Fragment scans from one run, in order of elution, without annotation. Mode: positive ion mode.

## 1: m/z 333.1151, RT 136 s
Vs [above 50% of base peak]: 333.1154. M [5-20%]: 275.1120. W [below 5%]: 331.1764	307.1356	305.0168	290.0591	289.2129	287.1066	276.1175	270.0578	265.0931	245.0324	244.0950	243.0920	233.0672	227.2018	225.1023	225.0665	221.0657	217.1032	212.1085	208.1324	192.0808	192.0085	190.0822	185.0380	173.1053	170.0880	159.0324	156.0684	154.0595	137.0122	133.0174	115.0548	89.0885	87.0472.

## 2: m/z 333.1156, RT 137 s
Vs [above 50% of base peak]: 333.1152. M [5-20%]: 275.1120. W [below 5%]: 331.2156	331.1656	327.3729	318.1595	307.1229	304.9907	298.1292	293.0692	288.9947	251.0804	243.0674	230.0810	227.2032	224.1224	221.0653	207.0458	205.0608	196.0650	195.9987	190.0427	189.0379	177.0061	175.0589	175.0248	171.0967	167.0191	159.0476	159.0123	146.1062	134.9755	130.0680	121.1021	89.0571	78.9854.

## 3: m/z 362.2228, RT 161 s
Vs [above 50% of base peak]: 133.0863	89.0604. S [20-50%]: 177.1110	102.0677. M [5-20%]: 155.0993	146.0960	124.0807	111.0743	107.0692	87.0449	80.0549. W [below 5%]: 360.1860	327.1989	283.1743	221.1394	199.1265	178.1148	175.0973	168.1048	167.0956	166.0917	164.1036	142.0903	134.0821	131.0705	129.0555	117.0903	117.0655	90.0634.

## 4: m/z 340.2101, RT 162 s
Vs [above 50% of base peak]: 133.0859	89.0609. S [20-50%]: 102.0687. M [5-20%]: 182.0827	177.1115	155.1006	146.0941	136.1196	134.0883	124.0808	90.0616	87.0458	80.0563. W [below 5%]: 338.1604	304.1115	274.1773	238.0500	219.0664	210.1480	194.0802	192.0824	192.0349	191.1758	180.0950	179.0840	178.1160	175.0952	173.1081	168.1028	156.1112	147.0730	137.1287	133.0645	131.0722	122.0213	111.0720.

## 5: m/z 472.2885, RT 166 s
Vs [above 50% of base peak]: 133.0855	89.0606. S [20-50%]: 177.1137	102.0678. M [5-20%]: 199.1320	166.0909	155.0997	146.0939	144.0774	134.0898	124.0807	111.0740	87.0452	80.0557. W [below 5%]: 470.2476	469.2533	283.1693	221.1396	219.1220	188.1042	175.0944	171.1008	168.1096	164.1074	153.0869	131.0692	120.0779	117.0906	113.0587	107.0743	103.0388	97.0657	91.0771	91.0553	90.0628	81.0668.

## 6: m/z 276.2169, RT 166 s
Vs [above 50% of base peak]: 276.2175. S [20-50%]: 118.0851. M [5-20%]: 274.2003	259.1503	257.0750	189.1179	164.0890	159.1190	155.1424	146.0794	119.0885. W [below 5%]: 260.1556	231.0992	223.9636	217.0948	215.1317	215.0786	201.1291	191.1102	181.9922	166.0865	159.0415	156.8340	121.1106	102.0569	100.0777	97.1022	89.0608	86.0556.

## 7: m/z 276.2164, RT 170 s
Vs [above 50% of base peak]: 276.2160	216.1970. M [5-20%]: 263.1309	258.2177	246.0977	217.1992	217.1406	168.1702	168.0783	167.0838	150.0926	142.0757	117.0678	91.0527	79.0553. W [below 5%]: 257.1902	254.0851	229.0837	229.0607	225.9869	225.0399	214.0906	211.0967	182.0985	172.1645	171.0773	157.0996	133.1044	131.0855	100.0736.

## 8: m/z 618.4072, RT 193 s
Vs [above 50% of base peak]: 143.1060. M [5-20%]: 618.4072	601.3769	177.1109	144.1114	133.0869	89.0613. W [below 5%]: 616.3582	615.3650	548.3389	513.3340	507.2677	437.2294	353.2147	349.1826	337.1593	333.2047	323.2563	319.1321	275.1847	232.1339	231.1604	222.1401	221.1414	203.1172	187.1336	157.0791	145.1049	144.0789	134.0914	124.0825	117.0916	103.0391	99.0762	93.0697	80.0560.

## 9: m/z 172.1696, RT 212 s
Vs [above 50% of base peak]: 172.1674. M [5-20%]: 150.0124	143.0328	109.1014	83.0846. W [below 5%]: 85.0649.

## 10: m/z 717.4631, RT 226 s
Vs [above 50% of base peak]: 171.1380. M [5-20%]: 172.1416	133.0852	89.0606. W [below 5%]: 717.4723	715.3865	714.3315	639.3680	565.3201	505.2431	423.1734	420.2500	339.1165	338.3063	334.1296	317.1951	303.2093	277.0084	259.1863	221.1438	219.1263	215.1605	200.1207	177.1122	173.1493	172.1690	159.1164	134.0899	131.0704	130.0910	127.1143	121.1010	117.0908	109.1032	90.0633	87.0449.

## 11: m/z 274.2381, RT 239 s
Vs [above 50% of base peak]: 212.2012. S [20-50%]: 246.2440. M [5-20%]: 274.2345	272.2586	247.2406	213.2021	184.2086	132.0966	119.0837	93.0688	89.0605. W [below 5%]: 227.0232	217.8355	216.8464	214.2099	212.1569.

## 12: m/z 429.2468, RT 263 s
Vs [above 50% of base peak]: 429.2478. S [20-50%]: 133.1020. M [5-20%]: 427.3032	427.2798	401.1912	270.2353	258.1578	249.1918	233.1939	227.2007	205.1529	203.1437	197.0895	190.1626	185.1349	175.1458	169.1226	165.0895	163.1336	157.0009	145.1017	135.1199	130.0487	124.0803	121.1051	119.0847	107.0854	101.0649	95.0847	93.0755	85.0652	84.0838	83.0832	83.0500	79.0544	77.0316.

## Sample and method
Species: Homo sapiens
Instrument: maXis
Sample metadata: method: maXis QTOF LC-MS
Study: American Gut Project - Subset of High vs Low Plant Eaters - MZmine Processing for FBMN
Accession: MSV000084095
